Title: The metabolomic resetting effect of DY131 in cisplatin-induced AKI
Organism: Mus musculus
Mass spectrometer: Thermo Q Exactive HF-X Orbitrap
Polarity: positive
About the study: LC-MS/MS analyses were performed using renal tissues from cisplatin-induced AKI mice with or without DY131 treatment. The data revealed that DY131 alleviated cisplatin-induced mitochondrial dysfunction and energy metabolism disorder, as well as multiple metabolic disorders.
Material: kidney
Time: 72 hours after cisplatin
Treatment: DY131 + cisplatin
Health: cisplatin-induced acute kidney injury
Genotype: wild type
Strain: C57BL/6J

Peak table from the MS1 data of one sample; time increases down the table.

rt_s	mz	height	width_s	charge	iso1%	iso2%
308	249.1	2.3e4	5	-	-	-
309	111.1	3.2e5	12	-	-	-
309	122.1	2.3e5	14	-	-	-
309	139.0	1.7e5	19	-	-	-
309	215.1	1.5e5	3	-	-	-
309	270.1	1.2e5	6	-	-	-
309	289.1	1.0e5	6	-	-	-
309	307.0	9.3e4	5	-	-	-
309	298.1	8.4e4	9	-	-	-
309	1007.9	8.4e4	6	-	-	-
309	337.1	7.8e4	6	-	-	-
309	1008.3	6.5e4	5	-	-	-
309	815.0	6.3e4	8	1	66	-
309	158.1	6.0e4	12	-	-	-
309	803.7	5.8e4	8	-	-	-
309	1023.0	5.5e4	10	-	-	-
309	978.9	5.5e4	6	-	-	-
309	175.1	5.2e4	10	-	-	-
309	1008.6	5.2e4	8	-	-	-
309	1022.6	5.0e4	13	-	-	-
309	248.0	4.8e4	5	-	-	-
309	993.6	4.4e4	7	-	-	-
309	815.5	4.4e4	7	-	-	-
309	964.2	4.3e4	7	-	-	-
309	803.9	4.2e4	8	-	-	-
309	221.1	4.1e4	5	-	-	-
309	993.2	3.8e4	7	-	-	-
309	826.1	3.4e4	11	-	-	-
309	375.1	2.8e4	7	-	-	-
309	792.5	2.4e4	5	-	-	-
309	826.5	2.2e4	9	-	-	-
310	1038.0	3.6e4	6	-	-	-
310	815.8	3.2e4	6	-	-	-
310	793.7	2.2e4	5	-	-	-
311	262.2	1.1e5	5	-	-	-
311	98.1	5.4e4	18	-	-	-
311	146.0	3.9e4	13	-	-	-
311	194.2	3.7e4	7	-	-	-
312	288.1	2.3e5	4	-	-	-
312	101.1	1.2e5	16	-	-	-
312	277.1	8.1e4	4	-	-	-
312	767.4	7.2e4	5	-	-	-
312	723.4	6.5e4	4	-	-	-
312	745.4	4.3e4	6	-	-	-
312	891.9	4.1e4	6	-	-	-
312	679.4	4.1e4	4	-	-	-
312	240.1	3.3e4	7	-	-	-
312	142.1	3.2e4	11	-	-	-
312	902.9	3.1e4	5	-	-	-
312	804.4	2.8e4	7	-	-	-
312	241.0	1.2e5	17	-	-	-
312	847.8	6.4e4	9	-	-	-
312	180.0	6.1e4	14	-	-	-
312	858.8	6.0e4	6	-	-	-
312	789.5	4.4e4	5	-	-	-
312	859.0	3.9e4	6	-	-	-
312	701.4	2.9e4	4	-	-	-
312	430.1	2.4e4	8	-	-	-
313	116.1	2.0e5	9	-	-	-
313	153.1	1.7e5	6	-	-	-
313	320.1	1.4e5	3	-	-	-
313	279.0	1.1e5	4	-	-	-
313	837.0	9.9e4	5	-	-	-
313	804.8	4.0e4	5	-	-	-
313	359.1	3.9e4	4	-	-	-
313	407.1	3.3e4	6	-	-	-
314	84.1	1.9e5	34	-	-	-
314	237.2	1.5e5	4	-	-	-
314	207.1	4.7e4	8	-	-	-
317	939.6	1.3e5	4	-	-	-
317	80.1	9.3e4	7	-	-	-
317	81.0	9.1e4	4	-	-	-
317	227.0	8.3e4	8	-	-	-
317	74.1	5.6e4	11	-	-	-
318	1001.1	3.7e5	5	1	59	-
318	175.1	3.4e5	4	-	-	-
318	270.0	2.9e5	7	-	-	-
318	330.0	2.5e5	10	-	-	-
318	813.6	2.4e5	4	-	-	-
318	148.0	2.2e5	11	-	-	-
318	395.5	1.9e5	4	-	-	-
318	332.5	1.8e5	5	-	-	-
318	1020.1	1.2e5	5	-	-	-
318	398.0	1.1e5	8	-	-	-
319	187.0	3.9e5	7	-	-	-
319	395.0	3.9e5	8	1	30	-
319	113.0	3.3e5	7	-	-	-
319	94.1	1.0e5	11	-	-	-
320	226.1	3.4e5	3	-	-	-
321	106.1	3.9e5	3	-	-	-
321	387.0	1.5e5	8	-	-	-
321	232.2	1.4e5	5	-	-	-
321	773.1	1.1e5	5	-	-	-
321	129.1	7.4e4	7	-	-	-
321	202.1	5.1e4	5	-	-	-
322	414.0	3.3e5	10	-	-	-
322	166.1	1.8e5	11	-	-	-
322	228.1	5.3e4	5	-	-	-
322	100.1	9.9e4	18	-	-	-
322	291.1	5.2e4	4	-	-	-
